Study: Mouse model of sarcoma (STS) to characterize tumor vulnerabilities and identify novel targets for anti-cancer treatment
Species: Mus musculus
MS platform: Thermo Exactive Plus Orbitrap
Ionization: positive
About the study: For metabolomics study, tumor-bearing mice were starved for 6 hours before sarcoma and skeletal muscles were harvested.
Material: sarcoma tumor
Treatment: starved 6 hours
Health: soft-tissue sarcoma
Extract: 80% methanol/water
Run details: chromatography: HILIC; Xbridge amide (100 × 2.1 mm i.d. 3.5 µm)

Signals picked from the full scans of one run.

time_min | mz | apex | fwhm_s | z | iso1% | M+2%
4.46 | 571.380 | 5.9e4 | 7 | 1 | 56 | -
4.46 | 116.045 | 4.5e4 | 12 | - | - | -
4.46 | 717.588 | 3.8e4 | 16 | 1 | 37 | -
4.46 | 858.603 | 3.6e4 | 52 | 1 | 71 | -
4.46 | 236.149 | 2.3e4 | 45 | - | - | -
4.48 | 88.076 | 4.9e5 | 21 | - | - | -
4.48 | 806.601 | 2.7e5 | 32 | 1 | 72 | -
4.48 | 126.066 | 1.2e5 | 25 | - | - | -
4.48 | 337.242 | 5.7e4 | 5 | - | - | -
4.48 | 150.027 | 3.2e4 | 116 | - | - | -
4.48 | 92.620 | 2.7e4 | 11 | - | - | -
4.51 | 114.091 | 2.9e5 | 44 | - | - | -
4.51 | 844.524 | 1.5e5 | 30 | 1 | 47 | 17
4.51 | 332.331 | 7.3e4 | 13 | 1 | 23 | -
4.51 | 96.922 | 2.7e4 | 36 | - | - | -
4.51 | 157.084 | 2.5e4 | 7 | - | - | -
4.51 | 807.695 | 2.3e4 | 36 | - | - | -
4.51 | 84.285 | 2.1e4 | 8 | - | - | -
4.53 | 388.275 | 1.0e5 | 7 | 1 | 32 | -
4.53 | 400.275 | 9.5e4 | 7 | 1 | 28 | -
4.53 | 438.290 | 6.8e4 | 7 | - | - | -
4.53 | 336.568 | 6.1e4 | 11 | 3 | 59 | -
4.53 | 142.086 | 4.0e4 | 41 | - | - | -
4.53 | 330.228 | 3.0e4 | 22 | - | - | -
4.53 | 385.358 | 2.8e4 | 7 | - | - | -
4.53 | 81.506 | 2.0e4 | 8 | - | - | -
4.55 | 247.058 | 1.9e5 | 61 | 1 | 9 | -
4.55 | 87.063 | 1.4e5 | 40 | - | - | -
4.55 | 326.259 | 9.9e4 | 7 | - | - | -
4.55 | 141.999 | 8.5e4 | 35 | - | - | -
4.55 | 504.348 | 5.8e4 | 11 | 2 | 63 | -
4.55 | 369.233 | 3.4e4 | 5 | - | - | -
4.55 | 152.057 | 3.2e4 | 20 | - | - | -
4.57 | 372.244 | 9.5e4 | 7 | 1 | 26 | -
4.57 | 377.114 | 3.4e4 | 14 | - | - | -
4.60 | 362.759 | 9.6e4 | 8 | 2 | 55 | -
4.60 | 254.259 | 9.1e4 | 6 | - | - | -
4.60 | 324.244 | 6.6e4 | 7 | - | - | -
4.60 | 412.275 | 5.0e4 | 8 | - | - | -
4.60 | 242.175 | 4.6e4 | 7 | 3 | 62 | -
4.60 | 160.133 | 4.5e4 | 22 | - | - | -
4.60 | 326.378 | 4.5e4 | 15 | - | - | -
4.60 | 383.248 | 3.1e4 | 6 | - | - | -
4.60 | 283.217 | 3.1e4 | 6 | - | - | -
4.60 | 163.133 | 2.5e4 | 116 | - | - | -
4.60 | 437.302 | 2.4e4 | 20 | - | - | -
4.60 | 360.326 | 2.3e4 | 37 | - | - | -
4.62 | 444.301 | 1.1e5 | 6 | 1 | 33 | -
4.62 | 218.943 | 3.2e4 | 29 | - | - | -
4.62 | 260.172 | 2.3e4 | 18 | - | - | -
4.62 | 283.149 | 2.2e4 | 19 | - | - | -
4.64 | 358.228 | 5.5e4 | 7 | - | - | -
4.64 | 283.195 | 4.0e4 | 6 | - | - | -
4.64 | 181.053 | 3.7e4 | 29 | - | - | -
4.64 | 84.396 | 3.3e4 | 6 | - | - | -
4.64 | 402.290 | 3.3e4 | 7 | - | - | -
4.64 | 81.506 | 2.8e4 | 7 | - | - | -
4.64 | 253.240 | 2.5e4 | 7 | - | - | -
4.64 | 84.081 | 2.3e4 | 45 | - | - | -
4.67 | 238.228 | 8.1e4 | 7 | - | - | -
4.67 | 296.145 | 3.4e4 | 266 | - | - | -
4.67 | 430.961 | 2.4e4 | 24 | - | - | -
4.67 | 173.021 | 2.3e4 | 28 | - | - | -
4.67 | 854.566 | 2.0e4 | 32 | - | - | -
4.67 | 382.950 | 2.0e4 | 8 | - | - | -
4.69 | 706.538 | 3.7e5 | 38 | 1 | 45 | 11
4.69 | 104.107 | 2.0e5 | 13 | - | - | -
4.69 | 770.569 | 1.5e5 | 40 | 1 | 53 | 16
4.69 | 84.285 | 1.4e5 | 10 | - | - | -
4.69 | 92.509 | 6.4e4 | 33 | - | - | -
4.69 | 293.202 | 4.4e4 | 6 | - | - | -
4.69 | 366.976 | 2.3e4 | 10 | - | - | -
4.71 | 790.537 | 2.4e5 | 35 | 1 | 48 | -
4.71 | 302.306 | 6.1e4 | 11 | - | - | -
4.71 | 114.128 | 2.8e4 | 26 | - | - | -
4.74 | 226.228 | 4.5e5 | 7 | 1 | 13 | -
4.74 | 298.115 | 4.3e4 | 24 | - | - | -
4.76 | 233.201 | 6.2e4 | 7 | - | - | -
4.78 | 268.239 | 2.3e5 | 7 | 1 | 20 | -
4.78 | 123.055 | 2.3e5 | 26 | - | - | -
4.78 | 362.759 | 1.6e5 | 7 | 2 | 43 | -
4.78 | 212.212 | 1.4e5 | 6 | - | - | -
4.78 | 242.175 | 7.7e4 | 7 | 3 | 46 | -
4.78 | 284.295 | 7.5e4 | 9 | 1 | 14 | -
4.78 | 782.665 | 5.8e4 | 42 | 1 | 51 | -
4.78 | 157.134 | 5.4e4 | 13 | - | - | -
4.78 | 420.301 | 3.0e4 | 6 | - | - | -
4.78 | 87.841 | 2.7e4 | 10 | - | - | -
4.78 | 225.208 | 2.3e4 | 7 | - | - | -
4.78 | 114.893 | 2.2e4 | 20 | - | - | -
4.81 | 782.627 | 1.5e5 | 33 | - | - | -
4.81 | 84.396 | 1.2e5 | 13 | - | - | -
4.81 | 104.992 | 1.1e5 | 11 | - | - | -
4.81 | 136.940 | 7.6e4 | 13 | - | - | -
4.81 | 186.996 | 4.6e4 | 18 | - | - | -
4.81 | 230.248 | 3.5e4 | 6 | - | - | -
4.81 | 377.146 | 3.1e4 | 17 | - | - | -
4.81 | 120.966 | 2.5e4 | 14 | - | - | -
4.81 | 782.707 | 2.1e4 | 23 | - | - | -
4.83 | 81.394 | 1.5e5 | 16 | - | - | -
4.83 | 81.393 | 3.0e4 | 14 | - | - | -
4.83 | 755.540 | 2.7e4 | 9 | - | - | -
4.83 | 230.150 | 2.3e4 | 14 | - | - | -
4.86 | 183.186 | 3.6e5 | 6 | 1 | 14 | -
4.86 | 246.109 | 2.2e5 | 7 | - | - | -
4.86 | 272.186 | 1.6e5 | 6 | 1 | 16 | -
4.86 | 228.098 | 4.2e4 | 27 | - | - | -
4.86 | 258.197 | 3.9e4 | 6 | - | - | -
4.86 | 84.508 | 3.4e4 | 7 | - | - | -
4.86 | 199.194 | 2.8e4 | 6 | - | - | -
4.86 | 248.105 | 2.2e4 | 6 | - | - | -
4.88 | 301.140 | 6.7e4 | 30 | - | - | -
4.88 | 783.631 | 6.2e4 | 26 | - | - | -
4.88 | 89.954 | 5.6e4 | 17 | - | - | -
4.88 | 84.395 | 3.9e4 | 11 | - | - | -
4.88 | 422.259 | 2.3e4 | 6 | - | - | -
4.88 | 288.290 | 2.2e4 | 9 | - | - | -
4.88 | 195.186 | 2.1e4 | 7 | - | - | -
4.90 | 89.842 | 1.6e5 | 17 | - | - | -
4.90 | 130.159 | 1.2e5 | 7 | - | - | -
4.93 | 86.950 | 2.3e5 | 30 | 1 | 7 | -
4.93 | 84.283 | 1.5e5 | 4 | - | - | -
4.93 | 87.174 | 5.8e4 | 31 | - | - | -
4.93 | 455.189 | 5.1e4 | 23 | - | - | -
4.93 | 195.641 | 4.5e4 | 41 | - | - | -
4.93 | 215.154 | 3.4e4 | 6 | - | - | -
4.93 | 793.555 | 2.6e4 | 11 | - | - | -
4.95 | 87.063 | 4.3e5 | 31 | - | - | -
4.95 | 240.207 | 3.8e5 | 7 | 1 | 15 | -
4.95 | 84.396 | 3.1e5 | 10 | - | - | -
4.95 | 81.394 | 2.0e5 | 25 | - | - | -
4.95 | 184.181 | 1.3e5 | 7 | - | - | -
4.95 | 258.170 | 1.1e5 | 24 | 1 | 20 | -
4.95 | 81.506 | 7.7e4 | 32 | - | - | -
4.95 | 342.264 | 6.9e4 | 13 | 1 | 27 | -
4.95 | 140.002 | 6.0e4 | 20 | - | - | -
4.95 | 741.525 | 4.2e4 | 32 | - | - | -
4.95 | 87.841 | 3.2e4 | 10 | - | - | -
4.95 | 670.466 | 2.5e4 | 35 | - | - | -
4.95 | 195.892 | 2.3e4 | 30 | - | - | -
4.97 | 181.170 | 2.2e5 | 7 | 1 | 15 | -
4.97 | 159.095 | 1.3e5 | 6 | - | - | -
4.97 | 282.218 | 1.0e5 | 6 | - | - | -
4.97 | 246.098 | 4.9e4 | 6 | - | - | -
4.97 | 205.170 | 2.1e4 | 6 | - | - | -
5.00 | 223.181 | 1.1e5 | 8 | 1 | 14 | -
5.00 | 125.000 | 1.1e5 | 78 | - | - | -
5.00 | 226.191 | 1.0e5 | 7 | 1 | 13 | -
5.00 | 302.306 | 9.3e4 | 8 | 1 | 18 | -
5.00 | 782.493 | 6.9e4 | 21 | 1 | 50 | -
5.00 | 258.149 | 3.9e4 | 16 | - | - | -
5.00 | 113.054 | 3.0e4 | 23 | - | - | -
5.00 | 157.170 | 2.9e4 | 6 | - | - | -
5.02 | 820.525 | 7.0e4 | 46 | 1 | 54 | -
5.02 | 268.999 | 6.7e4 | 9 | - | - | -
5.05 | 104.107 | 2.0e5 | 59 | 1 | 3 | -
5.05 | 225.139 | 1.2e5 | 7 | - | - | -
5.05 | 300.290 | 8.0e4 | 9 | 1 | 22 | -
5.05 | 260.928 | 2.0e4 | 42 | - | - | -
5.07 | 218.078 | 1.7e5 | 7 | 1 | 9 | -
5.07 | 179.154 | 5.2e4 | 9 | - | - | -
5.07 | 754.537 | 5.1e4 | 39 | - | - | -
5.07 | 286.311 | 2.4e4 | 18 | - | - | -
5.07 | 128.107 | 2.3e4 | 38 | - | - | -
5.07 | 155.974 | 2.0e4 | 18 | - | - | -
5.09 | 158.165 | 5.3e4 | 6 | - | - | -
5.14 | 240.102 | 3.4e5 | 27 | - | - | -
5.14 | 114.091 | 2.7e5 | 28 | - | - | -
5.14 | 195.149 | 9.8e4 | 10 | - | - | -
5.16 | 197.165 | 4.5e5 | 10 | 1 | 14 | -
5.16 | 138.043 | 9.6e4 | 7 | - | - | -
5.16 | 227.175 | 8.9e4 | 11 | 1 | 16 | -
5.16 | 144.150 | 2.1e4 | 10 | - | - | -
5.16 | 213.172 | 2.1e4 | 8 | - | - | -
5.19 | 84.508 | 1.1e5 | 20 | - | - | -
5.19 | 221.170 | 6.0e4 | 12 | 2 | 34 | -
5.19 | 441.333 | 3.4e4 | 7 | - | - | -
5.19 | 331.003 | 2.1e4 | 8 | - | - | -
5.21 | 740.524 | 8.1e4 | 46 | - | - | -
5.21 | 137.040 | 7.2e4 | 14 | - | - | -
5.21 | 87.287 | 7.1e4 | 11 | - | - | -
5.21 | 192.160 | 3.1e4 | 39 | - | - | -
5.23 | 748.527 | 4.0e5 | 46 | 1 | 49 | -
5.23 | 84.283 | 3.8e5 | 23 | - | - | -
5.23 | 468.441 | 3.4e5 | 43 | 1 | 32 | -
5.23 | 123.055 | 1.8e5 | 14 | - | - | -
5.23 | 87.175 | 1.7e5 | 10 | - | - | -
5.23 | 125.000 | 1.4e5 | 51 | - | - | -
5.23 | 762.581 | 1.2e5 | 39 | - | - | -
5.23 | 766.535 | 7.9e4 | 95 | - | - | -
5.23 | 189.641 | 7.4e4 | 53 | - | - | -
5.23 | 821.589 | 7.3e4 | 51 | - | - | -
5.23 | 329.005 | 5.8e4 | 247 | - | - | -
5.23 | 775.547 | 5.7e4 | 46 | - | - | -
5.23 | 158.013 | 5.4e4 | 33 | - | - | -
5.23 | 241.105 | 5.3e4 | 25 | - | - | -
5.23 | 816.591 | 4.5e4 | 38 | - | - | -
5.23 | 189.892 | 3.2e4 | 48 | - | - | -
5.23 | 808.646 | 3.1e4 | 15 | - | - | -
5.23 | 808.659 | 3.0e4 | 73 | - | - | -
5.23 | 89.730 | 2.7e4 | 17 | - | - | -
5.25 | 114.066 | 5.1e5 | 29 | - | - | -
5.25 | 88.076 | 4.5e5 | 50 | - | - | -
5.25 | 138.043 | 1.7e5 | 8 | - | - | -
5.25 | 74.096 | 1.6e5 | 12 | - | - | -
5.25 | 782.597 | 8.5e4 | 11 | - | - | -
5.25 | 280.155 | 6.1e4 | 19 | 1 | 24 | -
5.25 | 82.537 | 3.0e4 | 28 | - | - | -
5.25 | 271.093 | 2.5e4 | 19 | - | - | -
5.28 | 124.024 | 8.1e4 | 39 | - | - | -
5.28 | 169.134 | 6.8e4 | 18 | - | - | -
5.28 | 200.176 | 2.3e4 | 10 | - | - | -
5.30 | 137.050 | 7.7e4 | 22 | - | - | -
5.30 | 87.287 | 7.2e4 | 6 | - | - | -
5.30 | 84.282 | 2.7e4 | 25 | - | - | -
5.30 | 817.592 | 2.2e4 | 29 | - | - | -
5.32 | 123.055 | 1.5e5 | 7 | - | - | -
5.32 | 291.070 | 1.4e5 | 26 | - | - | -
5.32 | 156.150 | 1.1e5 | 11 | 1 | 7 | -
5.32 | 782.493 | 4.2e4 | 12 | - | - | -
5.32 | 137.053 | 3.9e4 | 25 | - | - | -
5.32 | 110.035 | 2.8e4 | 26 | - | - | -
5.35 | 774.543 | 1.1e5 | 48 | - | - | -
5.35 | 818.606 | 9.3e4 | 54 | - | - | -
5.35 | 758.681 | 4.9e4 | 45 | - | - | -
5.35 | 767.541 | 4.2e4 | 49 | - | - | -
5.35 | 798.528 | 3.5e4 | 19 | - | - | -
5.35 | 137.038 | 3.5e4 | 17 | - | - | -
5.35 | 84.394 | 3.4e4 | 6 | - | - | -
5.35 | 119.035 | 3.4e4 | 25 | - | - | -
5.35 | 89.840 | 2.9e4 | 33 | - | - | -
5.35 | 96.922 | 2.1e4 | 11 | - | - | -
5.37 | 537.169 | 9.8e4 | 21 | 1 | 27 | -
5.39 | 111.092 | 4.6e5 | 15 | - | - | -
5.39 | 138.043 | 1.7e5 | 15 | - | - | -
5.39 | 137.040 | 9.3e4 | 22 | - | - | -
5.39 | 81.289 | 2.8e4 | 10 | - | - | -
5.39 | 292.074 | 2.0e4 | 23 | - | - | -
5.41 | 820.584 | 1.3e5 | 59 | - | - | -
5.41 | 137.041 | 8.3e4 | 11 | - | - | -
5.41 | 758.456 | 3.3e4 | 43 | - | - | -
5.41 | 758.701 | 3.2e4 | 35 | - | - | -
5.41 | 87.173 | 3.2e4 | 32 | - | - | -
5.41 | 788.596 | 3.2e4 | 47 | - | - | -
5.41 | 559.151 | 2.4e4 | 8 | - | - | -
5.41 | 84.619 | 2.3e4 | 21 | - | - | -
5.44 | 307.044 | 4.3e4 | 29 | - | - | -
5.46 | 796.524 | 1.3e5 | 49 | 1 | 48 | -
5.46 | 284.973 | 8.3e4 | 8 | - | - | -
5.46 | 260.928 | 2.5e4 | 6 | - | - | -
5.46 | 185.115 | 2.4e4 | 15 | - | - | -
5.46 | 437.303 | 2.2e4 | 7 | - | - | -
5.46 | 448.979 | 2.1e4 | 53 | - | - | -
5.48 | 780.551 | 3.6e5 | 61 | 1 | 49 | -
5.48 | 792.588 | 3.1e5 | 74 | 1 | 45 | -
5.48 | 758.496 | 1.6e5 | 46 | - | - | -
5.48 | 87.287 | 1.2e5 | 7 | - | - | -
5.48 | 716.523 | 6.4e4 | 46 | - | - | -
5.48 | 758.476 | 6.4e4 | 41 | - | - | -
5.48 | 819.610 | 5.6e4 | 51 | - | - | -
5.48 | 81.289 | 2.7e4 | 10 | - | - | -
5.48 | 89.618 | 2.6e4 | 37 | - | - | -
5.48 | 433.781 | 2.2e4 | 21 | 2 | 77 | -
5.48 | 398.762 | 2.2e4 | 35 | - | - | -
5.48 | 578.375 | 2.1e4 | 14 | - | - | -
5.51 | 304.212 | 3.3e5 | 24 | 1 | 15 | -
5.51 | 123.055 | 1.5e5 | 8 | - | - | -
5.51 | 144.150 | 3.3e4 | 10 | - | - | -
5.53 | 88.076 | 4.2e5 | 18 | - | - | -
5.53 | 141.139 | 1.8e5 | 14 | 1 | 11 | -
5.55 | 179.064 | 2.1e4 | 104 | - | - | -
5.60 | 733.610 | 1.0e5 | 44 | 1 | 23 | -
5.60 | 717.526 | 3.3e4 | 36 | - | - | -
5.60 | 578.709 | 2.2e4 | 20 | - | - | -
5.60 | 578.039 | 2.1e4 | 22 | - | - | -
5.60 | 716.559 | 2.0e4 | 49 | - | - | -
5.62 | 87.175 | 3.5e5 | 44 | - | - | -
5.62 | 152.057 | 1.8e5 | 21 | 1 | 7 | -
5.62 | 87.287 | 1.4e5 | 23 | - | - | -
5.62 | 139.050 | 9.0e4 | 20 | - | - | -
5.62 | 87.174 | 8.8e4 | 37 | - | - | -
5.62 | 87.398 | 2.7e4 | 50 | - | - | -
5.62 | 170.154 | 2.7e4 | 13 | - | - | -
5.65 | 766.574 | 2.9e5 | 51 | 1 | 57 | -
5.65 | 123.055 | 1.6e5 | 10 | - | - | -
5.65 | 769.558 | 3.0e4 | 24 | - | - | -
5.65 | 185.165 | 2.2e4 | 14 | - | - | -
5.67 | 784.644 | 5.0e4 | 47 | - | - | -
5.70 | 218.943 | 3.3e4 | 12 | - | - | -
5.70 | 251.125 | 2.5e4 | 35 | - | - | -
5.72 | 787.594 | 1.9e5 | 54 | - | - | -
5.72 | 724.528 | 1.8e5 | 40 | - | - | -
5.72 | 186.995 | 4.0e4 | 61 | - | - | -
5.72 | 300.947 | 3.9e4 | 75 | - | - | -
5.72 | 84.397 | 2.3e4 | 14 | - | - | -
5.74 | 742.538 | 7.8e4 | 46 | 1 | 49 | -
5.74 | 784.508 | 3.2e4 | 43 | - | - | -
5.74 | 366.976 | 2.4e4 | 12 | - | - | -
5.74 | 330.060 | 2.3e4 | 13 | - | - | -
5.77 | 130.134 | 1.4e5 | 14 | - | - | -
5.77 | 202.969 | 4.1e4 | 60 | - | - | -
5.77 | 268.104 | 2.5e4 | 23 | - | - | -
5.77 | 120.966 | 2.3e4 | 12 | - | - | -
5.77 | 342.337 | 2.2e4 | 19 | - | - | -
5.79 | 720.554 | 1.1e5 | 58 | 1 | 46 | 14
5.79 | 785.647 | 2.4e4 | 29 | - | - | -
5.82 | 136.062 | 2.8e5 | 20 | - | - | -
5.84 | 137.046 | 4.2e5 | 40 | - | - | -
5.84 | 860.616 | 2.1e4 | 65 | - | - | -
5.86 | 104.107 | 2.7e5 | 60 | 1 | 7 | -
5.86 | 750.543 | 1.6e5 | 49 | 1 | 44 | -
5.86 | 142.035 | 1.4e5 | 55 | 1 | 6 | -
5.86 | 725.531 | 7.2e4 | 41 | - | - | -
5.86 | 266.139 | 4.4e4 | 25 | - | - | -
5.86 | 822.539 | 4.3e4 | 59 | 1 | 57 | -
5.86 | 776.558 | 3.0e4 | 61 | - | - | -
5.86 | 186.160 | 2.6e4 | 15 | - | - | -
5.89 | 138.055 | 6.0e4 | 26 | - | - | -
5.89 | 126.066 | 2.1e4 | 32 | - | - | -
5.94 | 274.165 | 2.8e4 | 31 | - | - | -
5.96 | 160.133 | 4.1e4 | 29 | - | - | -
5.96 | 441.333 | 2.1e4 | 13 | - | - | -
5.99 | 114.066 | 4.8e5 | 39 | - | - | -
5.99 | 142.134 | 2.0e5 | 16 | 1 | 7 | -
5.99 | 89.842 | 2.9e4 | 9 | - | - | -
5.99 | 129.139 | 2.9e4 | 16 | - | - | -
5.99 | 752.554 | 2.5e4 | 47 | 1 | 40 | -
6.01 | 221.170 | 8.6e4 | 19 | 2 | 30 | -
6.01 | 158.118 | 4.4e4 | 25 | - | - | -
6.01 | 162.128 | 2.7e4 | 18 | - | - | -
6.04 | 131.064 | 4.2e4 | 15 | - | - | -
6.13 | 92.733 | 2.2e4 | 24 | - | - | -
6.16 | 746.570 | 3.6e5 | 51 | 1 | 42 | 11
6.16 | 768.589 | 3.3e5 | 60 | 1 | 50 | -
6.16 | 794.605 | 2.9e5 | 54 | 1 | 52 | 7
6.16 | 742.575 | 2.0e5 | 53 | 1 | 49 | -
6.16 | 796.583 | 1.5e5 | 53 | 1 | 53 | -
6.16 | 822.598 | 3.5e4 | 75 | - | - | -
6.16 | 238.094 | 2.8e4 | 41 | - | - | -
6.18 | 718.574 | 6.2e4 | 61 | 1 | 42 | -
6.18 | 700.528 | 4.2e4 | 40 | 1 | 43 | -
6.18 | 726.541 | 3.2e4 | 57 | 1 | 39 | -
6.28 | 87.175 | 1.1e5 | 15 | - | - | -
6.33 | 772.585 | 3.3e5 | 35 | 1 | 45 | 13
6.33 | 178.134 | 2.1e5 | 15 | 1 | 10 | -
6.33 | 770.602 | 7.6e4 | 37 | - | - | -
6.33 | 745.593 | 7.6e4 | 33 | 1 | 17 | -
6.33 | 798.594 | 3.3e4 | 56 | - | - | -
6.33 | 90.066 | 2.3e4 | 37 | - | - | -
6.38 | 84.509 | 5.7e4 | 13 | - | - | -
6.41 | 744.590 | 1.6e5 | 33 | - | - | -
6.41 | 487.179 | 1.5e5 | 19 | 1 | 21 | -
6.41 | 120.076 | 3.5e4 | 9 | - | - | -
6.41 | 113.048 | 2.4e4 | 23 | - | - | -
6.41 | 95.024 | 2.3e4 | 20 | - | - | -
6.43 | 792.554 | 4.3e5 | 33 | 1 | 52 | 17
6.43 | 244.154 | 1.5e5 | 25 | 1 | 14 | -
6.43 | 266.075 | 1.2e5 | 26 | - | - | -
6.43 | 342.073 | 1.1e5 | 11 | 1 | 17 | -
6.43 | 92.733 | 4.2e4 | 21 | - | - | -
6.43 | 81.618 | 3.0e4 | 12 | - | - | -
6.43 | 820.620 | 2.4e4 | 44 | - | - | -
6.45 | 282.049 | 3.7e4 | 24 | - | - | -
6.45 | 184.064 | 3.2e4 | 52 | - | - | -
6.48 | 771.608 | 2.7e4 | 38 | - | - | -
6.48 | 155.118 | 2.4e4 | 64 | - | - | -
6.48 | 809.651 | 2.2e4 | 51 | - | - | -
6.50 | 88.076 | 4.7e5 | 49 | - | - | -
6.50 | 302.196 | 6.4e4 | 23 | - | - | -
6.50 | 205.087 | 4.6e4 | 26 | - | - | -
6.50 | 84.620 | 3.3e4 | 13 | - | - | -
6.50 | 188.081 | 3.0e4 | 8 | - | - | -
6.50 | 85.028 | 2.7e4 | 8 | - | - | -
6.50 | 206.095 | 2.5e4 | 18 | - | - | -
6.52 | 132.102 | 4.0e5 | 4 | - | - | -
6.52 | 132.081 | 8.9e4 | 18 | - | - | -
6.52 | 120.076 | 5.9e4 | 15 | - | - | -
6.52 | 208.170 | 2.5e4 | 63 | - | - | -
6.55 | 166.079 | 7.7e4 | 17 | - | - | -
6.55 | 81.618 | 4.9e4 | 11 | - | - | -
6.55 | 170.060 | 4.5e4 | 18 | - | - | -
6.55 | 768.552 | 4.0e4 | 32 | - | - | -
6.55 | 233.151 | 3.9e4 | 11 | - | - | -
6.55 | 120.087 | 2.9e4 | 24 | - | - | -
6.57 | 146.060 | 3.4e5 | 32 | 1 | 10 | -
6.57 | 159.092 | 1.1e5 | 18 | - | - | -
6.57 | 144.081 | 1.0e5 | 15 | 1 | 10 | -
6.57 | 127.123 | 7.5e4 | 15 | - | - | -
6.59 | 114.091 | 3.4e5 | 110 | 1 | 8 | -
6.59 | 131.049 | 1.7e5 | 14 | - | - | -
6.59 | 118.065 | 1.6e5 | 20 | 1 | 10 | 10
6.59 | 116.118 | 1.4e5 | 11 | - | - | -
6.59 | 84.509 | 1.3e5 | 14 | - | - | -
6.59 | 209.056 | 1.2e5 | 16 | 1 | 11 | -
6.59 | 227.079 | 1.1e5 | 19 | 1 | 13 | -
6.59 | 91.054 | 1.1e5 | 26 | - | - | -
6.59 | 121.078 | 4.7e4 | 20 | - | - | -
6.59 | 93.070 | 4.5e4 | 20 | - | - | -
6.59 | 185.140 | 3.1e4 | 11 | - | - | -
6.59 | 788.608 | 2.9e4 | 18 | - | - | -
